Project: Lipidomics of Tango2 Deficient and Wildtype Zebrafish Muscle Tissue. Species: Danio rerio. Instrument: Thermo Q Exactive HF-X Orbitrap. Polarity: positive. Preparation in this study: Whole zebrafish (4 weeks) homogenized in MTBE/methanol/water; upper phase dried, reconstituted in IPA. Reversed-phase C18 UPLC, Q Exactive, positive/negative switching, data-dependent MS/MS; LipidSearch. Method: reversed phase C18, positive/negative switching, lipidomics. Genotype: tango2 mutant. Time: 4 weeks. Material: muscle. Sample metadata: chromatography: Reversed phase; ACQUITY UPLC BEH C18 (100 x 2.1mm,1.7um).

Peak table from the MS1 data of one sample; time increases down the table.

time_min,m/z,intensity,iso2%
4.71,859.3592,1.5e6,-
4.74,821.3439,9.2e6,-
4.74,637.3416,9.0e6,11
4.74,823.3192,7.0e6,17
4.74,836.3430,4.9e6,24
4.74,785.2723,4.2e6,15
4.74,864.4111,3.5e6,-
4.74,1148.6104,3.3e6,41
4.74,719.3007,2.3e6,-
4.74,807.3281,2.2e6,-
4.74,850.3953,1.8e6,-
4.74,845.3430,1.6e6,-
4.74,874.3339,1.4e6,-
4.74,1124.6102,1.4e6,34
4.74,1316.9262,1.3e6,-
4.74,1399.5902,1.2e6,43
4.76,645.4662,3.2e6,-
4.76,1272.8998,1.4e6,33
4.78,550.3870,6.2e6,7
4.81,459.2659,5.4e6,-
4.81,623.4528,3.2e6,-
4.81,403.2040,2.2e6,-
4.81,408.3084,1.6e6,-
4.81,250.1988,1.5e6,-
4.81,266.1727,1.0e6,-
4.83,228.1959,5.3e6,-
4.83,1228.8732,1.8e6,-
4.83,210.1853,1.4e6,-
4.83,226.1802,1.2e6,-
4.83,227.2117,1.1e6,-
4.85,1194.9044,1.0e6,-
4.88,601.4400,3.2e6,-
4.88,1184.8467,2.3e6,26
4.90,363.3086,2.6e6,-
4.90,659.2878,2.1e6,-
4.93,411.3370,2.8e6,-
4.93,579.4266,2.5e6,-
4.93,1140.8210,2.4e6,24
4.95,482.3243,4.7e6,-
4.95,341.3051,1.4e6,-
4.97,1096.7944,3.0e6,23
5.00,425.3263,6.4e6,-
5.00,557.4141,1.8e6,-
5.00,431.3346,1.5e6,-
5.02,653.3370,5.3e6,9
5.02,535.3999,1.4e6,-
5.02,512.3951,1.1e6,-
5.02,642.5152,1.0e6,-
5.05,370.3523,1.0e7,-
5.05,1052.7681,3.2e6,22
5.05,386.3257,2.0e6,-
5.05,870.5644,1.3e6,-
5.09,234.2041,4.0e6,-
5.09,1008.7415,3.6e6,21
5.09,738.3429,1.8e6,-
5.09,598.4324,1.1e6,-
5.09,513.3873,1.0e6,-
5.12,250.1779,1.5e6,-
5.12,362.3038,1.0e6,-
5.12,598.4882,1.0e6,-
5.14,244.1908,1.6e6,-
5.14,209.1538,1.2e6,-
5.17,964.7155,3.4e6,16
5.17,751.4101,1.7e6,-
5.19,568.4279,3.9e6,11
5.19,473.2819,1.4e6,-
5.24,920.6892,3.5e6,20
5.29,876.6627,2.8e6,13
5.31,334.3105,2.4e6,-
5.31,317.2841,1.2e6,-
5.36,723.6011,2.3e6,14
5.36,707.6281,1.1e6,-
5.38,665.5983,7.7e6,13
5.38,701.6194,7.0e6,21
5.38,832.6365,2.8e6,14
5.38,384.3257,2.4e6,-
5.38,510.3923,2.1e6,-
5.38,683.6087,1.9e6,-
5.41,340.3939,1.6e7,3
5.41,872.5812,4.3e6,-
5.41,681.6505,4.3e6,13
5.41,645.6296,3.0e6,12
5.41,538.3875,1.6e6,-
5.41,663.6404,1.4e6,-
5.43,788.6100,2.4e6,-
5.45,681.5959,1.1e6,-
5.50,693.5305,1.0e6,-
5.53,744.5838,1.8e6,-
5.53,822.5652,1.0e6,-
5.55,848.5810,1.9e6,-
5.57,324.2072,5.3e6,-
5.60,1262.5279,2.9e6,42
5.60,857.6016,1.1e6,-
5.62,700.5575,1.5e6,-
5.65,395.3886,1.6e6,-
5.65,835.5876,1.5e6,-
5.67,813.5747,1.9e6,-
5.70,656.5307,1.3e6,-
5.72,791.5611,2.5e6,-
5.74,649.4018,1.6e6,-
